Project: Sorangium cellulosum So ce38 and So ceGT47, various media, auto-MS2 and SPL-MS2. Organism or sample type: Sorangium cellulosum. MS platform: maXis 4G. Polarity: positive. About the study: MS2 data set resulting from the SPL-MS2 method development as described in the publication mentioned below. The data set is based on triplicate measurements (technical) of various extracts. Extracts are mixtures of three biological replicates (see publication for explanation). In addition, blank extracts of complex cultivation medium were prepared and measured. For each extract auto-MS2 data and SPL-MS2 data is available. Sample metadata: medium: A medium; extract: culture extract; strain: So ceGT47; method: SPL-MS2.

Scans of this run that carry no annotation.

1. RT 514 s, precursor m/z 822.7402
293.0981 100
293.1317 93
585.2215 86
236.1105 64
567.2105 41
586.2243 30
311.1079 21
294.1344 18
568.2120 15
237.1139 13
380.1620 12
294.1008 12
398.1733 11
603.2305 9
188.0558 9
530.1800 9
506.1944 8
587.2217 7

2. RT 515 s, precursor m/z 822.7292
293.0978 100
293.1318 98
585.2217 83
236.1105 71
567.2103 43
586.2241 26
311.1087 25
294.1346 17
237.1131 16
398.1730 15
294.1013 14
568.2115 14
380.1622 13
587.2260 10
530.1818 8
512.1720 8
188.0554 7
603.2305 7

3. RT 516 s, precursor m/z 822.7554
293.0975 100
293.1309 99
585.2203 91
236.1103 69
567.2112 54
586.2245 39
311.1068 25
294.1345 16
380.1633 15
237.1140 14
398.1735 13
568.2117 11
295.1276 10
603.2299 10
506.1927 10
294.1007 10
530.1819 10
512.1704 7

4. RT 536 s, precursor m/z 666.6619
250.1253 100
630.3433 58
612.3328 53
648.3528 50
516.2394 41
498.2288 40
594.3221 29
278.1203 26
649.3582 22
631.3455 21
613.3382 20
251.1302 19
460.2135 19
595.3245 16
499.2314 16
576.3129 14
396.1984 14
402.2091 12

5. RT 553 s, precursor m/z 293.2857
236.1102 100
265.1368 15
237.1153 11
238.1068 7

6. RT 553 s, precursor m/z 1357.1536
441.3716 100
423.3614 71
599.3919 33
442.3745 31
424.3635 27
959.5208 27
635.4130 23
617.4022 21
339.0912 15
960.5195 14
636.4167 14
321.0809 13
600.3952 13
398.1722 12
618.4052 10
325.1123 9
501.1458 8
405.3511 8

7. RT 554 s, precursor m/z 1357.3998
441.3711 100
959.5209 63
423.3610 57
599.3918 41
960.5247 39
442.3752 28
635.4125 28
617.4029 23
398.1739 23
424.3651 16
321.0811 16
600.3945 15
961.5229 15
325.1115 14
636.4152 13
618.4078 11
339.0916 11
293.1333 10

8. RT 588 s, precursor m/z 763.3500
423.3613 100
441.3709 88
236.1104 44
293.1312 35
424.3644 18
203.1791 14
382.1789 14
599.3926 13
405.3508 12
442.3752 12
217.1955 10
233.1904 9
221.1898 9
383.3277 9
219.1738 7
207.1746 7
247.2070 7
294.1339 6

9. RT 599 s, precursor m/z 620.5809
250.1261 100
602.3132 58
584.3026 46
396.1968 35
603.3163 27
566.2932 25
278.1199 24
372.1963 17
354.1878 17
585.3056 17
251.1287 15
548.2773 14
268.1357 13
414.2080 12
266.1215 11
296.1306 10
252.1201 9
384.1990 8

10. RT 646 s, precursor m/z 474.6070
456.3096 100
438.2987 54
360.2160 35
332.2214 34
368.2931 34
457.3131 31
394.3095 23
342.2053 18
439.3010 18
378.2271 16
420.2902 16
224.1278 12
187.1482 11
361.2192 11
369.2974 10
159.1160 10
272.2008 9
304.1893 9

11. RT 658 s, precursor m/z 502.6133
160.0969 100
378.2629 50
406.2583 27
202.1079 22
484.3408 17
379.2655 17
485.3425 12
407.2608 11
271.1776 9
172.0978 8
215.1407 8
183.0629 8
161.1002 7
388.2453 7
203.1076 7
457.2876 7
207.0995 7
187.1483 7

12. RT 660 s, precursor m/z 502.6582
160.0972 100
378.2625 47
406.2578 34
202.1075 22
379.2658 14
484.3407 14
407.2619 14
187.1471 9
161.0998 9
485.3453 8
270.1702 8
336.2156 7
197.1328 6
215.1431 6
199.1492 5
308.1853 4
350.2361 4
388.2477 4

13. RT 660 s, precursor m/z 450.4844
309.2417 100
310.2451 23
278.2481 21
378.2628 7
311.2508 7
379.2674 5
406.2548 4
279.2509 4
216.0603 4
235.2061 4

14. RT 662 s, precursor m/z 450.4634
309.2422 100
310.2456 27
278.2493 19
216.0621 5
279.2509 4
217.1945 3

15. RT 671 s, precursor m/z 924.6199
476.3358 100
458.3251 64
477.3400 36
459.3289 19
440.3137 10
478.3468 10
441.2964 9
924.6221 7
516.3695 7
304.1898 5
371.3107 4
233.1906 4
778.4258 4

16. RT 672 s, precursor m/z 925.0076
476.3360 100
458.3250 63
477.3387 36
516.3682 30
459.3279 18
517.3706 13
478.3445 8
440.3169 7
441.3019 6
518.3776 5
787.6625 5
695.3837 4
460.3285 4
663.3774 4
508.2278 4

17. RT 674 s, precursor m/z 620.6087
516.3688 100
250.1261 63
602.3118 49
584.3049 36
517.3715 30
278.1222 26
566.2923 25
372.1960 24
603.3176 23
400.1930 17
251.1270 15
268.1357 14
266.1186 14
585.3041 13
461.2170 12
476.3396 11
373.2003 10
354.1874 10

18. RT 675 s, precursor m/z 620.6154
516.3676 100
250.1258 49
602.3123 33
517.3695 33
584.3020 31
278.1211 18
566.2918 16
603.3154 16
354.1888 15
372.1963 13
396.2001 12
460.2149 10
266.1188 9
400.1924 9
251.1286 9
585.3047 9
249.1164 8
548.2827 8

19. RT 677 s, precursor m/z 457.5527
197.1332 100
171.1167 66
439.2839 64
343.1941 60
209.1319 60
185.1331 59
191.1441 56
335.1986 54
173.0959 53
223.1472 49
199.1465 48
173.1335 48
195.1167 48
421.2701 46
203.1427 43
211.1499 43
325.2505 42
353.2092 41

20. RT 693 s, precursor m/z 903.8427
311.2579 100
312.2601 30
452.2756 24
453.2773 7
313.2620 5
434.2650 3

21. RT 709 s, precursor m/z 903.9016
452.2760 100
311.2577 52
453.2796 26
434.2660 16
312.2617 10
391.2230 7
435.2700 7
280.2623 4
216.0624 3
454.2840 3

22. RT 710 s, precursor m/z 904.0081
452.2764 100
311.2580 50
453.2789 27
434.2654 21
312.2613 11
391.2233 8
435.2691 7
216.0642 6
454.2816 5
280.2634 4

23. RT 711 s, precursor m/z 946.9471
452.2761 100
311.2579 53
453.2782 29
434.2648 27
312.2602 11
391.2225 9
454.2814 7
435.2700 5
216.0632 4
280.2634 4

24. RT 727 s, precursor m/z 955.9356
337.2737 100
478.2913 29
338.2769 21
479.2958 10
339.2791 4

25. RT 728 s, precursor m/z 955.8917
337.2735 100
478.2916 38
338.2768 30
479.2941 10

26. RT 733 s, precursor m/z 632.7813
250.1259 100
278.1204 31
596.3385 20
442.2031 18
460.2135 15
614.3485 14
222.0949 13
251.1290 13
424.1923 11
560.3155 11
597.3433 10
578.3279 8
396.1990 8
414.2093 7
615.3517 7
443.2071 7
252.1219 6
542.3065 6

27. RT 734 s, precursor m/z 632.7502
250.1261 100
596.3383 31
278.1207 26
251.1287 21
442.2028 20
614.3489 15
460.2135 15
222.0943 14
578.3285 13
597.3417 12
560.3173 11
424.1927 9
396.1990 7
414.2074 7
615.3540 7
579.3304 7
443.2051 6
296.1321 6

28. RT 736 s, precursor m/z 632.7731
250.1262 100
278.1207 33
596.3384 31
251.1289 24
442.2039 24
614.3499 19
460.2142 16
424.1930 16
578.3267 14
222.0944 13
597.3417 11
560.3178 11
396.1971 11
461.2179 9
384.1993 8
615.3508 8
414.2083 7
296.1306 7

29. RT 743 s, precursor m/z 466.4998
325.2738 100
326.2759 21
294.2784 9
327.2810 7
295.2841 5
233.2258 5
251.2360 4

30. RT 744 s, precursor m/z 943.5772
478.2907 100
466.2915 53
325.2730 51
337.2736 45
479.2957 26
460.2803 17
467.2915 15
338.2773 14
216.0616 10
326.2747 10
448.2805 9
468.3024 8
449.2859 7
480.2943 7
263.2377 7
461.2868 6
417.2444 5

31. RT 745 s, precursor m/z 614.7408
250.1264 100
596.3398 28
278.1210 28
460.2138 23
578.3295 19
251.1288 17
478.2921 17
597.3444 14
372.1993 14
520.3403 13
354.1876 10
414.2099 9
396.1979 9
268.1362 8
279.1251 8
442.2028 8
266.1202 7
579.3304 7

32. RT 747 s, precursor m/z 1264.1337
614.3512 100
596.3397 66
615.3540 39
597.3431 24
616.3530 9
578.3282 8
598.3416 7
460.2141 3
250.1259 3

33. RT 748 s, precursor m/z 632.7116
250.1267 100
596.3402 34
614.3509 30
278.1212 23
578.3292 19
460.2146 18
251.1294 14
597.3430 13
354.1883 12
615.3532 12
372.1984 11
442.2038 11
579.3317 8
414.2087 7
560.3176 7
268.1363 7
396.1981 6
266.1207 6

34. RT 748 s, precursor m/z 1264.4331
614.3504 100
596.3395 71
615.3529 38
597.3427 27
578.3282 12
616.3539 11
598.3420 8
250.1261 6
579.3310 6
460.2141 5
560.3182 3
278.1206 3

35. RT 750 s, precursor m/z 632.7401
250.1263 100
614.3499 41
596.3398 39
278.1205 25
578.3286 25
460.2136 23
251.1294 21
354.1884 16
597.3428 15
372.1982 14
615.3532 13
442.2032 13
579.3320 10
266.1211 9
396.1977 8
560.3160 7
268.1361 7
414.2091 7

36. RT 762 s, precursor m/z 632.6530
250.1260 100
614.3497 37
278.1206 31
596.3376 21
578.3282 18
460.2120 18
615.3540 17
442.2035 17
251.1297 15
597.3420 13
372.1974 12
579.3309 12
354.1890 9
266.1213 8
268.1357 8
616.3547 8
461.2170 7
396.1964 7

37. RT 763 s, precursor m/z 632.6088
250.1264 100
614.3480 50
596.3386 40
278.1205 31
615.3527 24
442.2036 19
460.2131 18
597.3436 18
354.1870 17
372.1974 16
424.1918 15
579.3334 13
251.1300 10
296.1311 10
578.3262 10
396.1999 9
268.1367 9
472.2475 7

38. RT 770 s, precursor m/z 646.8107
250.1260 100
610.3544 35
592.3435 23
628.3646 23
474.2296 17
251.1292 16
278.1208 16
386.2146 15
611.3576 13
456.2180 11
368.2031 10
629.3690 10
428.2243 9
266.1206 9
593.3462 8
475.2346 8
410.2132 7
268.1366 7

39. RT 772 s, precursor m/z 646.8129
250.1257 100
610.3553 37
628.3646 30
592.3430 24
278.1205 18
386.2151 18
474.2289 18
611.3554 15
456.2208 14
251.1301 14
268.1360 13
593.3464 11
629.3691 11
428.2244 10
296.1328 9
574.3321 8
264.1419 8
368.2030 8

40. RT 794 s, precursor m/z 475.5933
457.2935 100
211.1476 82
199.1486 54
287.1631 54
171.1168 53
439.2823 53
201.1635 52
197.1330 50
187.1483 50
213.1630 50
225.1644 43
229.1587 41
183.1170 41
185.1323 41
209.1327 39
195.1176 39
285.1480 37
223.1487 36

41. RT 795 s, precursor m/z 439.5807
353.2098 100
239.1791 88
197.1316 84
225.1627 82
199.1480 79
211.1476 75
209.1329 73
249.1639 72
213.1639 68
181.1021 68
201.1637 68
421.2732 67
237.1639 64
187.1487 63
185.1325 61
183.1174 59
263.1790 57
223.1465 55

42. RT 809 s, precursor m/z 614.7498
250.1257 100
596.3392 76
460.2139 33
597.3417 29
278.1213 22
268.1371 20
442.2035 18
251.1295 16
461.2168 11
578.3269 9
598.3412 8
579.3300 6
443.2062 6
252.1217 5
372.2004 5
279.1237 4
414.2102 4
384.1989 4

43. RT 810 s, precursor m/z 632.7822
250.1267 100
596.3399 61
460.2148 44
614.3503 27
268.1365 26
442.2039 24
278.1209 23
597.3430 21
251.1290 19
578.3286 14
461.2170 13
615.3531 12
266.1214 7
443.2075 6
598.3428 6
372.1981 6
296.1305 5
252.1226 5

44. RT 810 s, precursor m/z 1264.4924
614.3511 100
596.3403 46
615.3538 39
597.3422 17
616.3533 10
598.3419 5
460.2140 5
578.3282 3
250.1260 3

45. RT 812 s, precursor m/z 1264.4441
614.3513 100
596.3401 46
615.3538 41
597.3427 16
616.3533 10
598.3428 5
460.2144 5
250.1255 3

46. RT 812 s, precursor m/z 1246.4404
614.3492 100
615.3529 38
596.3392 22
616.3527 14
597.3417 10
617.3539 4
460.2150 3

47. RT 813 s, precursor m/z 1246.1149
614.3490 100
615.3535 40
632.3600 33
633.3619 19
596.3376 13
616.3514 12
1140.6501 7
1141.6396 7
597.3361 7
634.3646 7
617.3464 4
1221.9948 4
1106.6543 4
598.3453 4
1104.6427 3
1071.6129 3

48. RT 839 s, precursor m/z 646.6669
250.1266 100
610.3541 51
474.2311 45
628.3640 26
611.3585 19
324.2891 18
268.1365 18
456.2195 17
251.1301 13
629.3696 13
592.3453 12
278.1196 11
630.3729 10
386.2148 9
266.1224 8
475.2299 8
306.2761 6
612.3616 6

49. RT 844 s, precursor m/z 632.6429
250.1258 100
596.3386 62
578.3283 50
597.3419 33
278.1215 30
266.1203 24
372.1977 20
460.2132 19
354.1870 19
560.3176 18
579.3311 15
268.1360 14
442.2018 14
430.2031 12
251.1285 12
267.1262 12
542.3051 11
189.1276 9

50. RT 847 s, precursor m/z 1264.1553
596.3395 100
614.3502 65
597.3425 42
615.3527 25
598.3418 11
578.3277 10
616.3525 8
579.3303 4
250.1257 3
560.3178 3

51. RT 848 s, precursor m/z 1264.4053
596.3397 100
614.3494 62
597.3420 40
615.3525 23
632.3599 12
598.3405 10
578.3273 10
616.3524 7
633.3648 5
579.3302 4
560.3171 4

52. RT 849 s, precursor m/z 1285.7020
654.3412 100
655.3445 38
656.3431 11
596.3377 7
651.3317 4

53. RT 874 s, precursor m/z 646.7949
250.1261 100
610.3549 100
592.3434 58
611.3572 33
593.3471 29
386.2131 24
384.1986 18
574.3340 18
368.2035 18
268.1359 17
474.2297 17
628.3640 15
456.2187 15
251.1296 15
278.1205 14
266.1208 14
414.2091 14
612.3549 13

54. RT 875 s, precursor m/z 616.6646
250.1260 100
444.2193 97
598.3553 72
426.2088 45
268.1361 33
599.3580 33
445.2224 28
580.3435 25
278.1211 24
251.1294 18
266.1207 16
427.2114 15
562.3340 10
296.1317 10
581.3474 9
446.2221 9
267.1279 8
358.1850 8

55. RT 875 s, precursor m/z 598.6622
444.2194 100
250.1263 80
426.2083 43
268.1381 31
580.3439 31
278.1192 27
445.2215 25
251.1295 18
266.1205 18
372.1981 18
562.3306 17
581.3464 16
563.3345 13
427.2084 11
446.2204 10
398.2137 9
358.1824 8
267.1266 7

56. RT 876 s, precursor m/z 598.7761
250.1255 100
444.2194 99
426.2084 42
580.3449 41
445.2215 36
251.1293 28
268.1356 27
278.1213 18
581.3464 16
544.3197 15
266.1206 14
446.2242 11
372.1986 10
562.3345 10
398.2145 10
427.2122 10
267.1266 9
354.1874 8

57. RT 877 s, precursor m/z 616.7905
444.2192 100
250.1263 97
598.3549 66
426.2087 40
445.2220 33
599.3573 29
268.1361 27
580.3436 22
278.1206 21
251.1291 18
427.2114 14
266.1207 12
372.1981 11
581.3480 9
600.3589 9
296.1310 8
269.1379 7
562.3337 7

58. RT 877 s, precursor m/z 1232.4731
598.3541 100
599.3578 43
444.2187 29
580.3447 17
600.3574 16
445.2238 10
581.3456 5
562.3331 5
462.2303 4
426.2075 3

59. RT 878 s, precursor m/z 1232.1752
598.3537 100
599.3556 47
580.3433 17
600.3558 14
444.2191 11
524.3696 10
445.2213 8
616.3682 7
617.3652 7
581.3423 6
727.5328 6
562.3353 6
884.1047 6
1033.3394 5
820.4119 5
462.2290 5
775.4152 5
646.3822 5

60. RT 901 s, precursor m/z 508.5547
367.3192 100
368.3237 36
336.3260 13
377.2647 7
369.3257 6
198.0524 4
